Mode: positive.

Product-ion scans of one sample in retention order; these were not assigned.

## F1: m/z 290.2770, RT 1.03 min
**+++ (above 30% of base peak)** 88.0793 / 242.2543
**++ (10-30%)** 118.0899 / 243.2573
**+ (below 10%)** 74.0634 / 89.0825 / 272.2648 / 290.2735

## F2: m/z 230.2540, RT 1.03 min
**+++ (above 30% of base peak)** 125.0747 / 181.1028
**++ (10-30%)** 70.0681 / 84.0491 / 126.0775 / 153.1069
**+ (below 10%)** 82.0706 / 85.1008 / 91.0568 / 97.0801 / 98.0686 / 99.0943 / 103.0547 / 115.0592 / 130.0688 / 153.0687 / 182.1074 / 185.0626 / 230.2555

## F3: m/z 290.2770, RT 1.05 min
**+++ (above 30% of base peak)** 88.0793 / 242.2541
**++ (10-30%)** 118.0905 / 243.2571
**+ (below 10%)** 74.0638 / 89.0829

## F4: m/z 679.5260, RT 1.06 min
**+++ (above 30% of base peak)** 100.1156 / 209.1708 / 210.1560 / 679.5242
**++ (10-30%)** 182.1593 / 226.1981 / 326.2882 / 336.2366 / 435.3433 / 452.3694 / 453.3611 / 661.5137
**+ (below 10%)** 110.0655 / 111.0486 / 128.0764 / 139.0915 / 140.0757 / 183.1634 / 211.1573 / 227.1826 / 228.1680 / 309.2624 / 327.2905 / 335.2490 / 337.2287 / 343.3136 / 436.3320 / 454.3545 / 552.4595 / 553.4618 / 562.4104 / 662.5182

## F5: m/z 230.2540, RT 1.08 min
**+++ (above 30% of base peak)** 125.0744 / 181.1041
**++ (10-30%)** 70.0692 / 84.0488 / 91.0578 / 98.0633
**+ (below 10%)** 85.0425 / 126.0797 / 128.0595 / 153.0730 / 153.1045 / 161.0770 / 182.1029 / 212.2446 / 230.2517

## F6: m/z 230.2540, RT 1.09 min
**+++ (above 30% of base peak)** 125.0742 / 181.1030
**++ (10-30%)** 70.0688 / 80.0523 / 84.0478 / 126.0769 / 153.1097 / 182.1051
**+ (below 10%)** 83.0772 / 86.0471 / 86.1031 / 89.0433 / 97.0781 / 98.0633 / 99.8879 / 100.0728 / 103.0575 / 108.0615 / 118.0776 / 120.0861 / 127.0614 / 129.0605 / 142.0712

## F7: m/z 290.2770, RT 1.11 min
**+++ (above 30% of base peak)** 88.0792 / 242.2544
**++ (10-30%)** 118.0902 / 243.2581
**+ (below 10%)** 74.0636 / 89.0826 / 290.2786

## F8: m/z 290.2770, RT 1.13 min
**+++ (above 30% of base peak)** 88.0793 / 242.2545
**++ (10-30%)** 118.0901 / 243.2568
**+ (below 10%)** 74.0619 / 89.0823

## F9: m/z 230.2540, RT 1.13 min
**+++ (above 30% of base peak)** 125.0753 / 181.1024
**++ (10-30%)** 70.0687 / 84.0476 / 153.1076 / 182.1064
**+ (below 10%)** 71.0698 / 77.0402 / 82.0697 / 85.1050 / 91.0550 / 97.0789 / 98.0645 / 99.0664 / 99.0963 / 108.0848 / 116.0507 / 117.0632 / 126.0795 / 126.0894 / 130.0719 / 138.0919 / 153.0737 / 158.0904 / 159.0699 / 179.0914 / 212.2399 / 218.0934

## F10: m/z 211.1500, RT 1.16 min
**+++ (above 30% of base peak)** 70.0684 / 98.0631 / 138.1329 / 154.0777
**++ (10-30%)** 72.0491 / 72.0837 / 86.0995 / 114.0953 / 140.0507 / 155.1552
**+ (below 10%)** 68.0503 / 69.0699 / 71.0716 / 85.0425 / 86.0637 / 93.0693 / 94.0740 / 96.0501 / 97.0431 / 99.0626 / 99.0939 / 108.0858 / 113.0397 / 125.0768 / 126.0415 / 128.0658 / 139.1366 / 153.0613 / 153.0678 / 153.0768 / 155.0809 / 167.0584 / 170.0794 / 183.1513 / 195.0697 / 195.1013

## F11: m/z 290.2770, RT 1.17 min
**+++ (above 30% of base peak)** 88.0791 / 242.2553
**++ (10-30%)** 118.0913 / 130.0694 / 243.2554
**+ (below 10%)** 86.0671 / 89.0860 / 90.0839 / 103.0533 / 104.0770 / 115.0531 / 122.0850 / 129.0536 / 132.0443 / 132.0698 / 154.9787 / 158.0635 / 161.0663 / 169.0809 / 212.2478 / 223.0880 / 227.0808 / 232.0817 / 235.0813 / 246.0844 / 247.0920 / 264.0900 / 272.2649

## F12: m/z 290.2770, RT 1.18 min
**+++ (above 30% of base peak)** 88.0794 / 242.2531
**++ (10-30%)** 89.0815 / 118.0897 / 130.0680 / 158.0663 / 243.2591
**+ (below 10%)** 74.0646 / 79.0453 / 81.0646 / 84.0827 / 88.0455 / 104.0774 / 106.0675 / 112.0379 / 119.0972 / 120.0884 / 122.0269 / 131.0560 / 131.0687 / 144.0470 / 159.0651 / 160.0644 / 168.0439 / 194.1677 / 198.0944 / 202.0841 / 207.0681 / 229.1009 / 234.0835 / 244.2520 / 245.1163 / 247.0878 / 248.0939 / 258.0816 / 272.2693

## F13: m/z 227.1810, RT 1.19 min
**+++ (above 30% of base peak)** 86.1009 / 125.0737 / 154.1637
**++ (10-30%)** 70.0641 / 98.0635 / 98.1004 / 114.0954 / 167.0636
**+ (below 10%)** 69.0748 / 72.0485 / 81.0534 / 81.0729 / 83.0536 / 83.0849 / 84.0514 / 91.0496 / 93.0695 / 96.0447 / 108.0835 / 109.0692 / 119.1371 / 125.0653 / 130.0710 / 135.1137 / 140.0545 / 146.0681 / 153.1041 / 156.0700 / 166.0518 / 168.0758 / 169.0783 / 176.0295 / 181.0987 / 183.1583 / 198.1044 / 199.1845

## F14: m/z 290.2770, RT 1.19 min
**+++ (above 30% of base peak)** 88.0784 / 242.2538
**++ (10-30%)** 118.0901 / 132.0477 / 243.2624 / 244.9165 / 247.0925
**+ (below 10%)** 74.0621 / 77.0453 / 86.0621 / 89.0821 / 98.0983 / 103.0622 / 104.0579 / 112.0439 / 114.0428 / 117.0572 / 120.0463 / 124.9759 / 128.0550 / 129.0148 / 130.0695 / 131.0733 / 144.8857 / 155.0861 / 158.0666 / 159.0556 / 160.0672 / 206.1601 / 218.0918 / 231.0947 / 232.0885 / 233.0819 / 243.2414 / 274.1075 / 275.1222

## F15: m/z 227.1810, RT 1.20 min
**+++ (above 30% of base peak)** 86.1003 / 114.0966 / 154.1643
**++ (10-30%)** 69.0734 / 70.0694 / 72.0490 / 77.0433 / 79.0580 / 83.0900 / 84.0499 / 110.0977 / 113.0369 / 121.0599 / 125.0769 / 130.0652 / 167.0663 / 181.1023
**+ (below 10%)** 51.0262 / 80.0487 / 81.0690 / 82.0669 / 85.0442 / 95.0894 / 98.0480 / 98.0609 / 98.0989 / 100.0763 / 101.0402 / 107.0875 / 108.0822 / 114.0418 / 126.1009 / 140.0420 / 154.0955 / 155.1713 / 184.0772

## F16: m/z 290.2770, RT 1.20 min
**+++ (above 30% of base peak)** 88.0789 / 242.2551
**++ (10-30%)** 132.0462
**+ (below 10%)** 74.0646 / 89.0836 / 90.0542 / 98.0681 / 102.0974 / 115.0633 / 118.0934 / 119.0397 / 128.0518 / 130.0676 / 136.0874 / 145.0475 / 146.0643 / 149.0760 / 153.1022 / 158.0687 / 160.0713 / 160.1070 / 161.0720 / 179.0789 / 187.1983 / 195.1602 / 210.2253 / 218.0797 / 233.0534 / 243.2522 / 243.2643 / 244.2679 / 247.0806 / 256.0861 / 272.2758 / 274.1082 / 275.1075

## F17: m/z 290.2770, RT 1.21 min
**+++ (above 30% of base peak)** 88.0795 / 242.2568
**++ (10-30%)** 118.0915 / 130.0710 / 243.2544
**+ (below 10%)** 89.0821 / 91.0550 / 104.0506 / 109.0430 / 118.0719 / 120.0476 / 128.0537 / 132.0480 / 132.0824 / 133.0902 / 137.0767 / 144.0483 / 146.0625 / 148.1164 / 150.1377 / 158.0952 / 160.0646 / 161.0728 / 180.0885 / 192.0805 / 205.1058 / 213.8539 / 215.0640 / 216.0860 / 232.7592 / 234.0938 / 246.1998 / 260.0775 / 264.1335 / 273.1074 / 274.1043

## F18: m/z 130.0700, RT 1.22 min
**+++ (above 30% of base peak)** 77.0422 / 103.0602 / 130.0700
**++ (10-30%)** 128.0497
**+ (below 10%)** 65.0407 / 84.0475 / 84.0828 / 91.0520 / 98.9680 / 101.0424 / 102.0481 / 104.0581 / 115.0570 / 117.0655 / 128.0646 / 128.0723

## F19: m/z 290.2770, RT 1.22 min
**+++ (above 30% of base peak)** 88.0796 / 242.2543
**++ (10-30%)** 118.0890 / 144.0498 / 158.0647 / 160.0700 / 243.2568 / 247.0905
**+ (below 10%)** 70.0694 / 78.0478 / 88.0412 / 100.0770 / 104.0740 / 116.0557 / 118.0517 / 119.0393 / 119.0884 / 120.0469 / 122.0824 / 141.0722 / 146.0882 / 151.0498 / 159.0328 / 161.0707 / 169.0826 / 169.9078 / 176.1102 / 201.9686 / 212.2035 / 218.0881 / 220.2053 / 220.2815 / 232.9389 / 263.0867 / 272.0947 / 290.2785

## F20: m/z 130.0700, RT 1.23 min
**+++ (above 30% of base peak)** 77.0419 / 91.0551 / 103.0595 / 130.0678
**++ (10-30%)** 102.0467 / 104.0650 / 105.0654 / 128.0522
**+ (below 10%)** 74.0209 / 78.0480 / 78.1050 / 101.0394 / 101.8995 / 116.0543 / 127.0160

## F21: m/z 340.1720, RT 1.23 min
**+++ (above 30% of base peak)** 136.0677 / 234.1296
**++ (10-30%)** 107.0531 / 137.0733 / 219.1048 / 235.1322
**+ (below 10%)** 108.0569 / 108.0722 / 109.0782 / 135.0589 / 149.1097 / 150.1077 / 162.1069 / 177.0939 / 178.1033 / 190.1035 / 191.1098 / 206.1324 / 218.0951 / 233.1215

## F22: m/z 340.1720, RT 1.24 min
**+++ (above 30% of base peak)** 107.0528 / 136.0666 / 234.1296
**++ (10-30%)** 137.0744 / 190.1028 / 219.1051 / 235.1337
**+ (below 10%)** 95.0641 / 108.0592 / 109.0812 / 135.0583 / 149.1095 / 150.1079 / 162.0699 / 162.1054 / 177.0932 / 191.1108 / 206.1327 / 218.0987 / 233.1222

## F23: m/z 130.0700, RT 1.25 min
**+++ (above 30% of base peak)** 77.0423 / 103.0562 / 130.0704
**++ (10-30%)** 102.0528 / 104.0524
**+ (below 10%)** 65.0421 / 76.9838 / 78.0458 / 84.0470 / 85.0892 / 89.0437 / 91.0573 / 98.9615 / 101.0459 / 104.0626 / 105.0533 / 127.0661 / 128.0499 / 128.0625

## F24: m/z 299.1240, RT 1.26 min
**+++ (above 30% of base peak)** 130.0690
**++ (10-30%)** 143.0773 / 154.0701 / 269.1112
**+ (below 10%)** 103.0589 / 115.0574 / 127.0571 / 128.0530 / 131.0724 / 142.0698 / 144.0840 / 182.0640 / 254.1038 / 255.0877 / 255.1051 / 256.1060 / 268.1096 / 270.1197 / 271.1325

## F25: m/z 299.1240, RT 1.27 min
**+++ (above 30% of base peak)** 130.0691
**++ (10-30%)** 143.0773 / 154.0699 / 254.1002 / 269.1134 / 270.1161
**+ (below 10%)** 103.0573 / 115.0562 / 127.0596 / 128.0523 / 131.0715 / 142.0702 / 144.0823 / 155.0724 / 158.9568 / 182.0631 / 255.1069 / 256.1031 / 268.1045 / 271.1300

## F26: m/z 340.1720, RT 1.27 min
**+++ (above 30% of base peak)** 95.0892 / 107.0535 / 136.0686 / 150.1012 / 234.1284 / 280.8792
**++ (10-30%)** 77.0413 / 100.1150 / 115.0965 / 116.0549 / 122.0788 / 126.0952 / 137.0743 / 141.1213 / 147.0629 / 162.1050 / 162.8954 / 178.1410 / 209.1689 / 218.0953 / 219.1055 / 233.1223 / 242.0844 / 280.8647 / 281.0844
**+ (below 10%)** 83.0494 / 103.0542 / 109.0423 / 110.0960 / 120.0865 / 130.0723 / 135.0696 / 165.1175 / 169.1101 / 216.0898 / 340.1706

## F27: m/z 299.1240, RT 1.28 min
**+++ (above 30% of base peak)** 130.0695
**++ (10-30%)** 143.0770 / 154.0696 / 255.1020 / 269.1118
**+ (below 10%)** 98.9867 / 103.0564 / 115.0580 / 127.0560 / 128.0508 / 131.0718 / 142.0659 / 144.0836 / 158.9562 / 170.1540 / 182.0677 / 200.9353 / 254.1022 / 256.1040 / 257.1082 / 257.8820 / 260.1010 / 270.1157 / 271.1282 / 280.8849

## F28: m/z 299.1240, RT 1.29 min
**+++ (above 30% of base peak)** 130.0700 / 143.0763 / 154.0676
**++ (10-30%)** 158.9580 / 200.9168 / 255.1044 / 269.1089
**+ (below 10%)** 98.9875 / 115.0582 / 117.0661 / 127.0561 / 128.0534 / 131.0739 / 136.0788 / 142.0703 / 144.0818 / 155.0744 / 156.0505 / 161.9077 / 167.0630 / 170.1494 / 170.1632 / 182.0670 / 185.1341 / 191.0985 / 206.0977 / 218.9313 / 228.0934 / 252.0802 / 254.1020 / 254.2454 / 256.0971 / 256.1156 / 268.1092 / 270.1196 / 272.1376

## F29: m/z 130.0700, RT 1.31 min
**+++ (above 30% of base peak)** 77.0414 / 103.0592 / 130.0699
**++ (10-30%)** 128.0581
**+ (below 10%)** 70.0687 / 78.0434 / 78.0514 / 84.0828 / 91.0583 / 92.0547 / 102.9545 / 104.0553 / 115.9646 / 117.0591 / 124.9675

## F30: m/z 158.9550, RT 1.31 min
**+++ (above 30% of base peak)** 130.0692
**++ (10-30%)** 77.0424 / 103.0582
**+ (below 10%)** 102.0503 / 104.0604 / 115.0618 / 117.0591 / 128.0523 / 129.0578 / 131.0738

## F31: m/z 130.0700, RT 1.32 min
**+++ (above 30% of base peak)** 77.0416 / 103.0580 / 130.0693
**++ (10-30%)** 91.0573 / 102.0521 / 128.0583
**+ (below 10%)** 66.9524 / 75.0194 / 78.0403 / 78.0457 / 78.0502 / 79.0615 / 84.0851 / 91.0451 / 98.9593 / 101.0417 / 104.0675 / 117.0763 / 118.0588 / 124.9687

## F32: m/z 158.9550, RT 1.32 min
**+++ (above 30% of base peak)** 130.0693
**++ (10-30%)** 77.0411 / 102.0493 / 103.0581 / 131.0732
**+ (below 10%)** 91.0567 / 117.0590 / 128.0530 / 129.0609

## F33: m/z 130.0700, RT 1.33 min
**+++ (above 30% of base peak)** 77.0410 / 103.0576 / 130.0688
**++ (10-30%)** 104.0610
**+ (below 10%)** 65.0419 / 76.0364 / 78.0432 / 78.0517 / 84.0860 / 89.0412 / 91.0557 / 101.0392 / 102.0452 / 105.0742 / 117.0564 / 128.0536

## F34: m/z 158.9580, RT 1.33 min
**+++ (above 30% of base peak)** 130.0692
**++ (10-30%)** 77.0421 / 103.0568 / 128.0526 / 131.0702
**+ (below 10%)** 91.0582 / 101.0398 / 102.0504 / 104.0613 / 117.0589 / 120.0485 / 129.0594

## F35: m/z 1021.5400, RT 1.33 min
**+++ (above 30% of base peak)** 136.0796 / 184.2101 / 340.2670 / 441.3103
**++ (10-30%)** 185.2086 / 247.1158 / 278.1201 / 286.1153 / 313.1181 / 327.2764 / 330.1140 / 339.1254 / 344.1324 / 396.2939 / 401.0882 / 436.2782 / 441.1528 / 447.2944 / 466.2912 / 467.1689 / 475.3041 / 492.3255 / 493.3157 / 494.1415 / 494.5952 / 526.2542 / 618.3604 / 655.4059 / 671.3665 / 805.4728 / 864.4193 / 968.4941 / 970.5070 / 986.4843 / 1003.5146 / 1004.5286

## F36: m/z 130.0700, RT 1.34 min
**+++ (above 30% of base peak)** 77.0430 / 103.0575 / 130.0705
**++ (10-30%)** 78.0493 / 102.0520
**+ (below 10%)** 79.0592 / 80.0636 / 84.0472 / 84.0866 / 100.9496 / 101.0449 / 128.0553

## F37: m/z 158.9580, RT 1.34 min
**+++ (above 30% of base peak)** 130.0690
**++ (10-30%)** 77.0412 / 103.0582 / 128.0539
**+ (below 10%)** 91.0599 / 92.0522 / 102.0498 / 104.0587 / 118.0695 / 129.0617 / 131.0716

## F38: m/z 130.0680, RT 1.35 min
**+++ (above 30% of base peak)** 77.0410 / 103.0585 / 130.0689
**++ (10-30%)** 104.0540
**+ (below 10%)** 72.9275 / 78.0452 / 79.0619 / 84.0814 / 87.0225 / 91.0615 / 98.9676 / 102.0440 / 102.0510 / 102.9290 / 103.0162 / 115.0624 / 117.0638 / 128.0539

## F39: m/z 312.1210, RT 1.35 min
**+++ (above 30% of base peak)** 310.1005 / 312.1214
**++ (10-30%)** 96.0836 / 156.0782 / 168.0843 / 170.1604 / 171.0609 / 177.0514 / 266.0942 / 268.1066 / 278.8932 / 284.1186 / 293.1062 / 295.0919
**+ (below 10%)** 79.0574 / 91.0592 / 111.0629 / 118.0715 / 144.0449 / 144.0569 / 152.0526 / 167.0773 / 169.1627 / 174.0596 / 206.0912 / 212.8765 / 244.1316 / 247.8880 / 257.1118 / 265.0797 / 267.0939 / 269.1044 / 269.1257 / 283.1192 / 285.1362 / 294.1105

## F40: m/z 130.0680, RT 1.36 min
**+++ (above 30% of base peak)** 77.0420 / 103.0589 / 130.0689
**++ (10-30%)** 128.0559
**+ (below 10%)** 68.9947 / 75.0209 / 78.0494 / 79.0545 / 80.9776 / 84.0881 / 84.9463 / 90.9361 / 91.0594 / 102.0522 / 104.0544
